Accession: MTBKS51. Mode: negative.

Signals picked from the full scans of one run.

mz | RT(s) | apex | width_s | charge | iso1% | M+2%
412.858 | 46 | 2.0e2 | 2 | - | - | -
1204.477 | 46 | 9.0e1 | 2 | - | - | -
380.841 | 47 | 1.4e3 | 4 | - | - | -
548.761 | 47 | 1.4e3 | 3 | 1 | 10 | 47
464.802 | 47 | 1.2e3 | 3 | 1 | 8 | 38
632.722 | 47 | 1.1e3 | 3 | - | - | -
800.643 | 47 | 1.0e3 | 3 | 1 | 13 | 66
716.680 | 47 | 9.9e2 | 3 | 1 | 11 | 65
886.604 | 47 | 6.5e2 | 3 | 1 | 14 | -
634.720 | 47 | 6.0e2 | 3 | - | - | -
968.564 | 47 | 5.5e2 | 3 | 1 | 22 | 96
1052.526 | 47 | 5.2e2 | 3 | 1 | 29 | 93
1138.489 | 47 | 4.9e2 | 3 | - | - | -
382.843 | 47 | 4.9e2 | 4 | - | - | -
1222.454 | 47 | 4.5e2 | 3 | - | - | -
1136.487 | 47 | 4.2e2 | 3 | 1 | 52 | -
1306.411 | 47 | 3.9e2 | 2 | 1 | 43 | -
1220.456 | 47 | 3.5e2 | 3 | - | - | -
1304.410 | 47 | 2.8e2 | 4 | 1 | 70 | -
1558.304 | 47 | 2.8e2 | 3 | 1 | 44 | -
1388.365 | 47 | 2.2e2 | 2 | - | - | -
804.642 | 47 | 2.1e2 | 2 | - | - | -
720.684 | 47 | 2.0e2 | 3 | - | - | -
280.910 | 47 | 1.9e2 | 3 | - | - | -
532.791 | 47 | 1.9e2 | 3 | - | - | -
364.872 | 47 | 1.7e2 | 2 | - | - | -
784.670 | 47 | 1.7e2 | 2 | - | - | -
616.752 | 47 | 1.6e2 | 4 | - | - | -
1348.378 | 47 | 1.5e2 | 2 | - | - | -
1728.226 | 47 | 1.5e2 | 2 | - | - | -
636.723 | 47 | 1.4e2 | 3 | - | - | -
1179.459 | 47 | 1.4e2 | 2 | - | - | -
868.631 | 47 | 1.4e2 | 4 | - | - | -
700.707 | 47 | 1.4e2 | 3 | - | - | -
1263.413 | 47 | 1.3e2 | 2 | - | - | -
552.762 | 47 | 1.2e2 | 3 | - | - | -
1095.493 | 47 | 1.1e2 | 2 | - | - | -
1724.209 | 47 | 1.1e2 | 3 | - | - | -
1517.307 | 47 | 9.3e1 | 4 | - | - | -
1036.558 | 47 | 9.3e1 | 3 | - | - | -
1288.436 | 47 | 9.1e1 | 2 | - | - | -
296.880 | 47 | 1.6e3 | 3 | - | - | -
884.602 | 47 | 6.0e2 | 4 | - | - | -
212.921 | 47 | 5.8e2 | 4 | - | - | -
298.882 | 47 | 4.7e2 | 4 | - | - | -
112.986 | 47 | 2.2e2 | 4 | - | - | -
1391.367 | 47 | 1.6e2 | 3 | - | - | -
448.826 | 47 | 1.2e2 | 3 | - | - | -
1181.458 | 47 | 1.1e2 | 4 | - | - | -
214.920 | 47 | 1.1e2 | 3 | - | - | -
468.796 | 47 | 8.9e1 | 3 | - | - | -
1602.267 | 47 | 7.5e1 | 3 | - | - | -
806.601 | 48 | 1.3e3 | 2 | - | - | -
808.600 | 48 | 9.1e2 | 2 | - | - | -
638.681 | 48 | 8.1e2 | 2 | - | - | -
722.640 | 48 | 8.0e2 | 2 | - | - | -
724.638 | 48 | 5.2e2 | 2 | - | - | -
129.966 | 48 | 1.0e2 | 3 | - | - | -
1352.361 | 48 | 9.5e1 | 2 | - | - | -
128.958 | 48 | 3.0e3 | 4 | - | - | -
470.762 | 48 | 7.0e2 | 2 | - | - | -
812.570 | 48 | 3.8e2 | 2 | - | - | -
130.961 | 48 | 3.3e2 | 4 | - | - | -
304.840 | 48 | 2.3e2 | 2 | - | - | -
257.069 | 48 | 1.9e2 | 3 | - | - | -
958.546 | 48 | 1.0e2 | 2 | - | - | -
424.986 | 49 | 1.6e2 | 3 | - | - | -
1128.474 | 49 | 1.0e2 | 3 | - | - | -
1296.407 | 49 | 8.1e1 | 3 | - | - | -
173.104 | 49 | 5.4e2 | 3 | - | - | -
131.083 | 49 | 1.6e2 | 3 | - | - | -
104.036 | 50 | 5.3e2 | 2 | - | - | -
131.047 | 50 | 4.9e2 | 2 | - | - | -
132.030 | 50 | 1.4e3 | 2 | - | - | -
145.060 | 50 | 1.4e3 | 2 | - | - | -
127.052 | 50 | 2.6e2 | 3 | - | - | -
333.060 | 50 | 2.4e2 | 4 | - | - | -
146.047 | 51 | 3.0e2 | 3 | - | - | -
128.036 | 51 | 1.3e2 | 3 | - | - | -
245.043 | 51 | 3.5e2 | 3 | - | - | -
197.919 | 51 | 2.2e2 | 3 | - | - | -
164.940 | 51 | 1.4e2 | 2 | - | - | -
259.023 | 51 | 1.2e2 | 8 | - | - | -
165.042 | 51 | 9.2e1 | 5 | - | - | -
195.053 | 52 | 1.4e2 | 3 | - | - | -
102.057 | 52 | 7.3e1 | 3 | - | - | -
107.995 | 52 | 7.0e1 | 4 | - | - | -
353.091 | 53 | 1.6e2 | 3 | - | - | -
517.138 | 53 | 6.6e1 | 3 | - | - | -
603.000 | 53 | 2.2e2 | 5 | 1 | 17 | 19
316.742 | 55 | 2.0e2 | 7 | - | - | -
318.739 | 55 | 1.0e2 | 7 | - | - | -
738.927 | 55 | 9.5e1 | 7 | - | - | -
549.053 | 55 | 6.4e1 | 4 | - | - | -
565.042 | 55 | 8.4e2 | 14 | 1 | 19 | 6
700.972 | 55 | 9.2e1 | 8 | - | - | -
126.908 | 55 | 9.1e1 | 5 | - | - | -
535.036 | 55 | 8.8e1 | 12 | - | - | -
232.891 | 56 | 2.0e2 | 4 | - | - | -
606.068 | 56 | 1.8e2 | 5 | 1 | 30 | -
710.934 | 56 | 1.1e2 | 7 | - | - | -
404.102 | 56 | 7.0e2 | 3 | - | - | -
575.006 | 56 | 3.4e2 | 3 | - | - | -
649.180 | 56 | 9.1e1 | 3 | - | - | -
262.060 | 56 | 8.7e1 | 3 | - | - | -
439.076 | 57 | 2.4e3 | 2 | 1 | 18 | -
341.105 | 57 | 1.0e3 | 3 | 1 | 16 | -
377.084 | 57 | 6.1e2 | 2 | 1 | 14 | 35
601.128 | 57 | 5.7e2 | 2 | - | - | -
1161.259 | 57 | 5.3e2 | 2 | 1 | 44 | -
566.149 | 57 | 3.8e2 | 3 | - | - | -
242.079 | 57 | 3.7e2 | 3 | - | - | -
819.139 | 57 | 3.2e2 | 2 | - | - | -
337.079 | 57 | 3.0e2 | 2 | 1 | 17 | -
917.124 | 57 | 2.9e2 | 3 | - | - | -
1004.209 | 57 | 2.3e2 | 2 | - | - | -
179.058 | 57 | 1.7e2 | 3 | - | - | -
452.034 | 57 | 1.6e2 | 3 | - | - | -
913.259 | 57 | 1.4e2 | 2 | - | - | -
653.067 | 57 | 9.9e1 | 3 | - | - | -
113.034 | 57 | 8.9e1 | 2 | - | - | -
539.130 | 57 | 8.7e1 | 3 | - | - | -
280.034 | 57 | 6.8e1 | 3 | - | - | -
644.172 | 57 | 6.8e1 | 3 | - | - | -
491.994 | 57 | 6.7e1 | 4 | - | - | -
194.935 | 57 | 6.5e1 | 3 | - | - | -
436.038 | 57 | 1.0e3 | 2 | 1 | 17 | 20
175.023 | 57 | 9.6e2 | 4 | - | - | -
115.003 | 57 | 4.3e2 | 5 | - | - | -
540.048 | 57 | 3.0e2 | 3 | - | - | -
422.024 | 57 | 2.2e2 | 3 | - | - | -
760.066 | 57 | 1.8e2 | 3 | 1 | 25 | -
323.032 | 57 | 1.3e2 | 3 | - | - | -
176.031 | 57 | 1.0e2 | 3 | - | - | -
571.962 | 57 | 8.9e1 | 4 | - | - | -
577.013 | 57 | 6.3e1 | 4 | - | - | -
523.960 | 58 | 3.5e2 | 13 | 1 | 17 | -
488.986 | 58 | 1.6e2 | 4 | - | - | -
391.037 | 58 | 8.0e1 | 7 | - | - | -
133.014 | 59 | 2.4e2 | 10 | - | - | -
659.876 | 63 | 9.1e1 | 5 | - | - | -
816.036 | 70 | 8.9e1 | 14 | - | - | -
344.031 | 72 | 7.1e1 | 5 | - | - | -
602.025 | 73 | 7.4e1 | 6 | - | - | -
344.034 | 74 | 6.5e1 | 3 | - | - | -
142.999 | 74 | 6.8e1 | 19 | - | - | -
360.015 | 75 | 1.5e2 | 4 | - | - | -
422.028 | 79 | 1.9e2 | 3 | - | - | -
643.170 | 79 | 8.1e1 | 9 | - | - | -
337.077 | 81 | 1.1e2 | 5 | - | - | -
392.042 | 82 | 6.5e1 | 8 | - | - | -
829.983 | 82 | 6.4e1 | 6 | - | - | -
786.028 | 83 | 1.2e2 | 4 | - | - | -
786.018 | 84 | 1.2e2 | 8 | - | - | -
360.020 | 85 | 4.4e2 | 12 | 1 | 20 | -
392.035 | 86 | 6.9e1 | 3 | - | - | -
361.017 | 86 | 8.4e1 | 5 | - | - | -
359.021 | 88 | 5.3e2 | 6 | - | - | -
733.069 | 88 | 1.9e2 | 9 | 1 | 27 | 33
667.081 | 88 | 1.1e2 | 5 | - | - | -
344.034 | 88 | 1.1e2 | 5 | - | - | -
210.090 | 88 | 7.6e1 | 6 | - | - | -
456.950 | 88 | 6.6e1 | 10 | - | - | -
306.075 | 88 | 5.8e2 | 8 | - | - | -
666.069 | 88 | 1.2e2 | 7 | - | - | -
254.081 | 88 | 9.9e1 | 8 | - | - | -
457.969 | 88 | 9.1e1 | 6 | - | - | -
1054.152 | 89 | 2.4e2 | 9 | 1 | 51 | 43
272.089 | 89 | 1.6e2 | 8 | - | - | -
748.036 | 89 | 1.5e2 | 8 | 1 | 46 | 33
254.077 | 89 | 1.1e2 | 4 | - | - | -
143.048 | 89 | 6.8e1 | 9 | - | - | -
1084.164 | 89 | 3.8e2 | 8 | 1 | 51 | -
748.028 | 89 | 1.5e2 | 9 | 1 | 47 | -
818.023 | 89 | 6.7e1 | 14 | - | - | -
695.117 | 89 | 6.4e1 | 5 | 1 | 36 | 71
540.049 | 91 | 2.7e2 | 5 | - | - | -
1051.145 | 91 | 1.5e2 | 5 | - | - | -
392.038 | 91 | 8.7e1 | 5 | - | - | -
540.054 | 92 | 2.6e2 | 7 | 1 | 22 | 7
467.991 | 92 | 1.0e2 | 9 | - | - | -
799.057 | 92 | 7.9e1 | 10 | - | - | -
538.922 | 92 | 6.3e1 | 8 | - | - | -
486.958 | 94 | 6.8e1 | 8 | - | - | -
345.910 | 94 | 6.3e1 | 9 | - | - | -
437.050 | 96 | 1.1e2 | 2 | - | - | -
438.034 | 97 | 1.2e2 | 7 | - | - | -
436.041 | 97 | 5.8e2 | 8 | - | - | -
787.019 | 99 | 1.8e2 | 25 | 1 | 32 | -
755.011 | 99 | 1.7e2 | 10 | - | - | -
785.023 | 101 | 4.9e2 | 26 | 1 | 29 | -
361.033 | 101 | 1.3e2 | 11 | - | - | -
801.989 | 101 | 9.3e1 | 7 | - | - | -
747.064 | 101 | 1.0e2 | 7 | 1 | 33 | -
358.485 | 101 | 9.6e1 | 5 | - | - | -
135.971 | 101 | 7.1e1 | 6 | - | - | -
359.030 | 102 | 9.0e2 | 12 | - | - | -
358.012 | 102 | 2.6e3 | 25 | - | - | -
360.024 | 102 | 7.9e2 | 12 | - | - | -
799.983 | 102 | 2.6e2 | 10 | - | - | -
259.015 | 102 | 1.6e2 | 11 | - | - | -
801.999 | 102 | 1.2e2 | 2 | - | - | -
1192.033 | 102 | 1.2e2 | 6 | 1 | 53 | -
769.050 | 102 | 9.7e1 | 10 | - | - | -
1160.028 | 102 | 7.8e1 | 5 | - | - | -
1190.040 | 103 | 2.0e2 | 8 | - | - | -
1189.023 | 103 | 1.1e2 | 3 | - | - | -
771.029 | 103 | 9.3e1 | 7 | - | - | -
388.011 | 104 | 3.4e3 | 26 | - | - | -
146.029 | 104 | 8.1e1 | 7 | - | - | -
389.038 | 104 | 1.9e3 | 22 | - | - | -
390.035 | 104 | 1.6e3 | 21 | - | - | -
815.032 | 104 | 7.5e2 | 11 | 1 | 28 | 34
388.633 | 104 | 5.4e2 | 4 | - | - | -
388.336 | 104 | 4.3e2 | 4 | - | - | -
777.077 | 104 | 2.6e2 | 5 | - | - | -
1220.038 | 104 | 2.6e2 | 6 | 1 | 55 | 51
467.995 | 104 | 2.5e2 | 7 | 1 | 15 | 18
1219.033 | 104 | 2.1e2 | 5 | - | - | -
274.992 | 104 | 1.4e2 | 9 | - | - | -
779.067 | 104 | 7.9e1 | 5 | - | - | -
135.973 | 104 | 7.4e1 | 10 | - | - | -
389.463 | 104 | 6.2e1 | 4 | - | - | -
388.507 | 105 | 6.9e2 | 4 | - | - | -
829.988 | 105 | 4.4e2 | 6 | 1 | 30 | 30
391.045 | 105 | 2.8e2 | 12 | - | - | -
799.051 | 105 | 1.7e2 | 7 | - | - | -
332.012 | 105 | 1.3e2 | 9 | - | - | -
392.038 | 105 | 1.2e2 | 7 | - | - | -
750.036 | 105 | 6.4e1 | 8 | - | - | -
486.956 | 106 | 7.8e1 | 3 | - | - | -
402.057 | 110 | 9.3e1 | 6 | - | - | -
763.211 | 113 | 2.0e2 | 4 | - | - | -
427.147 | 113 | 1.4e2 | 4 | 1 | 13 | -
765.222 | 113 | 7.0e1 | 3 | - | - | -
611.143 | 114 | 4.5e2 | 4 | 1 | 21 | 19
631.168 | 114 | 7.5e1 | 2 | - | - | -
513.143 | 114 | 2.2e2 | 5 | 1 | 18 | -
404.066 | 116 | 6.6e1 | 4 | 1 | 15 | -
645.185 | 118 | 1.6e2 | 4 | 1 | 24 | -
515.157 | 118 | 1.5e2 | 4 | 1 | 28 | -
763.208 | 119 | 2.7e2 | 3 | 1 | 26 | -
450.050 | 120 | 2.0e3 | 4 | - | - | -
452.053 | 121 | 4.2e2 | 3 | 1 | 18 | -
451.059 | 121 | 4.2e2 | 4 | - | - | -
647.198 | 121 | 2.2e2 | 4 | 1 | 30 | -
386.060 | 121 | 8.1e1 | 3 | - | - | -
685.176 | 123 | 1.7e2 | 4 | - | - | -
645.184 | 126 | 1.4e2 | 3 | - | - | -
402.047 | 127 | 1.5e3 | 4 | - | - | -
403.056 | 127 | 2.9e2 | 4 | - | - | -
404.049 | 127 | 2.3e2 | 3 | 1 | 21 | -
340.129 | 131 | 1.4e2 | 3 | - | - | -
436.042 | 132 | 9.3e1 | 5 | - | - | -
783.045 | 135 | 5.6e2 | 6 | 1 | 25 | -
801.001 | 135 | 1.6e2 | 7 | - | - | -
896.977 | 136 | 1.3e2 | 5 | 1 | 51 | -
796.004 | 136 | 1.0e2 | 5 | - | - | -
1172.053 | 136 | 1.3e3 | 5 | 1 | 60 | 54
1171.050 | 136 | 9.4e2 | 5 | - | - | -
1142.095 | 136 | 2.0e2 | 5 | - | - | -
1545.104 | 136 | 1.3e2 | 4 | 1 | 80 | -
745.086 | 137 | 4.3e3 | 3 | 1 | 27 | 23
451.997 | 137 | 4.0e3 | 3 | 1 | 16 | 16
373.022 | 137 | 3.7e3 | 4 | - | - | -
374.026 | 137 | 3.6e3 | 4 | 1 | 11 | -
372.482 | 137 | 3.0e3 | 3 | - | - | -
372.636 | 137 | 2.9e3 | 4 | - | - | -
372.324 | 137 | 1.9e3 | 3 | - | - | -
825.043 | 137 | 1.3e3 | 3 | 1 | 30 | 34
665.132 | 137 | 8.2e2 | 3 | 1 | 28 | 20
130.033 | 137 | 6.9e2 | 4 | 1 | 10 | 8
373.264 | 137 | 6.7e2 | 4 | - | - | -
259.012 | 137 | 6.7e2 | 4 | 1 | 11 | 8
373.613 | 137 | 6.4e2 | 3 | - | - | -
374.603 | 137 | 6.1e2 | 3 | - | - | -
1118.137 | 137 | 4.3e2 | 3 | 1 | 43 | 44
372.736 | 137 | 4.1e2 | 3 | - | - | -
274.990 | 137 | 3.6e2 | 5 | 1 | 10 | -
373.431 | 137 | 3.5e2 | 3 | - | - | -
531.956 | 137 | 3.4e2 | 4 | - | - | -
905.002 | 137 | 2.4e2 | 3 | - | - | -
1198.100 | 137 | 2.1e2 | 3 | 1 | 51 | -
534.096 | 137 | 1.8e2 | 4 | 1 | 22 | -
320.961 | 137 | 1.3e2 | 4 | - | - | -
373.668 | 137 | 1.2e2 | 5 | - | - | -
614.049 | 137 | 1.2e2 | 3 | 1 | 24 | -
790.145 | 137 | 1.1e2 | 5 | 1 | 36 | -
1135.167 | 137 | 1.0e2 | 3 | - | - | -
1515.137 | 137 | 9.4e1 | 4 | 1 | 60 | 58
1170.075 | 137 | 8.7e1 | 5 | - | - | -
1252.014 | 137 | 8.6e1 | 4 | - | - | -
1251.029 | 137 | 8.5e1 | 5 | - | - | -
1140.126 | 137 | 7.8e1 | 5 | - | - | -
470.013 | 137 | 7.5e1 | 4 | - | - | -
1215.120 | 137 | 7.3e1 | 3 | - | - | -
533.952 | 137 | 6.7e1 | 4 | - | - | -
241.002 | 138 | 3.3e2 | 4 | - | - | -
290.986 | 138 | 2.6e2 | 5 | 1 | 11 | -
195.034 | 138 | 1.7e2 | 5 | 1 | 10 | -
209.992 | 138 | 1.6e2 | 4 | - | - | -
227.024 | 138 | 1.3e2 | 5 | - | - | -
878.958 | 138 | 1.2e2 | 5 | - | - | -
292.090 | 138 | 1.1e2 | 5 | - | - | -
790.133 | 138 | 1.1e2 | 6 | - | - | -
1170.056 | 138 | 9.6e1 | 5 | - | - | -
1179.073 | 138 | 7.0e1 | 5 | - | - | -
767.068 | 138 | 3.8e2 | 6 | 1 | 34 | -
1156.097 | 138 | 1.1e2 | 3 | - | - | -
1144.081 | 138 | 8.9e1 | 3 | - | - | -
801.999 | 138 | 6.6e1 | 4 | - | - | -
797.998 | 139 | 1.3e3 | 6 | 1 | 32 | 29
769.051 | 139 | 4.5e2 | 7 | 1 | 30 | 25
785.047 | 139 | 1.6e2 | 6 | - | - | -
895.958 | 139 | 1.1e2 | 4 | - | - | -
1282.208 | 139 | 3.8e2 | 3 | 1 | 48 | 45
909.157 | 139 | 3.8e2 | 3 | 1 | 40 | 32
718.045 | 139 | 2.7e2 | 6 | 1 | 33 | 20
536.112 | 140 | 1.5e2 | 3 | - | - | -
248.848 | 140 | 6.9e1 | 4 | - | - | -
442.969 | 140 | 6.2e1 | 4 | - | - | -
470.961 | 141 | 2.2e2 | 4 | 1 | 27 | -
418.081 | 143 | 3.6e2 | 5 | - | - | -
464.068 | 144 | 9.0e2 | 3 | 1 | 19 | 18
224.056 | 145 | 1.3e2 | 3 | - | - | -
411.994 | 145 | 1.5e2 | 2 | - | - | -
383.042 | 145 | 1.1e2 | 4 | 1 | 5 | -
413.004 | 145 | 9.6e1 | 3 | - | - | -
320.979 | 145 | 6.6e1 | 2 | - | - | -
208.061 | 146 | 1.4e2 | 3 | - | - | -
574.053 | 146 | 6.5e1 | 2 | - | - | -
341.089 | 147 | 7.0e2 | 2 | - | - | -
343.088 | 147 | 6.9e1 | 3 | - | - | -
303.071 | 148 | 1.8e2 | 3 | - | - | -
404.063 | 148 | 1.3e2 | 4 | - | - | -
309.120 | 150 | 9.3e1 | 3 | - | - | -
450.054 | 151 | 2.0e2 | 3 | - | - | -
466.049 | 152 | 7.4e1 | 3 | - | - | -
374.050 | 153 | 1.3e2 | 3 | - | - | -
164.072 | 154 | 9.2e1 | 3 | - | - | -
406.028 | 155 | 3.0e2 | 3 | 1 | 16 | -
463.045 | 155 | 3.0e2 | 3 | - | - | -
479.036 | 156 | 2.4e2 | 5 | - | - | -
477.025 | 156 | 2.3e2 | 4 | - | - | -
382.101 | 159 | 8.9e1 | 3 | - | - | -
316.077 | 160 | 4.4e2 | 3 | 1 | 21 | -
413.989 | 160 | 1.4e2 | 4 | - | - | -
414.993 | 160 | 1.3e2 | 3 | - | - | -
373.036 | 160 | 7.7e1 | 4 | - | - | -
459.988 | 160 | 6.7e1 | 4 | - | - | -
684.056 | 160 | 2.2e2 | 3 | - | - | -
374.056 | 161 | 3.4e2 | 3 | 1 | 18 | -
450.052 | 162 | 5.3e2 | 3 | - | - | -
466.051 | 162 | 2.4e2 | 3 | - | - | -
452.053 | 162 | 8.9e1 | 4 | - | - | -
138.056 | 166 | 7.9e1 | 4 | 1 | 14 | -
384.043 | 167 | 9.9e1 | 4 | - | - | -
478.074 | 172 | 3.2e3 | 2 | - | - | -
479.086 | 173 | 8.6e2 | 3 | - | - | -
480.083 | 173 | 8.0e2 | 4 | 1 | 21 | -
577.001 | 173 | 1.5e2 | 4 | - | - | -
414.089 | 173 | 8.1e1 | 3 | - | - | -
387.057 | 179 | 1.5e3 | 4 | - | - | -
388.055 | 179 | 1.2e3 | 4 | 1 | 18 | 8
727.186 | 179 | 3.2e2 | 3 | 1 | 31 | -
386.527 | 179 | 3.0e2 | 2 | - | - | -
826.030 | 179 | 2.5e2 | 2 | - | - | -
484.974 | 179 | 2.3e2 | 3 | - | - | -
795.099 | 179 | 1.3e2 | 3 | 1 | 36 | -
773.123 | 179 | 9.8e1 | 2 | - | - | -
456.985 | 179 | 6.8e1 | 3 | - | - | -
828.025 | 179 | 6.3e1 | 2 | - | - | -
386.356 | 179 | 1.1e2 | 3 | - | - | -
1114.255 | 179 | 7.3e1 | 3 | - | - | -
841.084 | 188 | 9.8e1 | 3 | - | - | -
421.052 | 188 | 1.5e3 | 3 | - | - | -
422.045 | 188 | 1.5e3 | 3 | 1 | 19 | 9
436.038 | 188 | 9.1e2 | 4 | 1 | 18 | 17
518.963 | 188 | 2.6e2 | 3 | - | - | -
894.005 | 188 | 1.6e2 | 2 | 1 | 44 | 45
863.075 | 188 | 9.8e1 | 3 | - | - | -
508.098 | 189 | 1.7e2 | 3 | - | - | -
372.044 | 189 | 8.2e1 | 12 | 1 | 15 | -
418.084 | 189 | 1.2e2 | 2 | - | - | -
323.133 | 190 | 3.9e2 | 3 | - | - | -
371.095 | 193 | 7.1e1 | 5 | - | - | -
388.073 | 198 | 8.7e1 | 3 | - | - | -
551.172 | 198 | 1.5e2 | 3 | - | - | -
496.104 | 203 | 2.3e2 | 3 | - | - | -
1038.119 | 203 | 1.3e2 | 2 | - | - | -
493.093 | 204 | 2.6e3 | 3 | - | - | -
494.101 | 204 | 2.3e3 | 3 | - | - | -
428.103 | 204 | 2.8e2 | 3 | - | - | -
572.058 | 204 | 1.7e2 | 3 | 1 | 21 | -
987.207 | 204 | 7.0e1 | 2 | - | - | -
940.158 | 204 | 5.1e2 | 3 | 1 | 42 | 31
993.070 | 204 | 2.4e2 | 3 | 1 | 54 | -
860.198 | 204 | 1.0e2 | 2 | 1 | 46 | -
1443.154 | 204 | 9.8e1 | 3 | - | - | -
448.045 | 205 | 2.8e3 | 3 | - | - | -
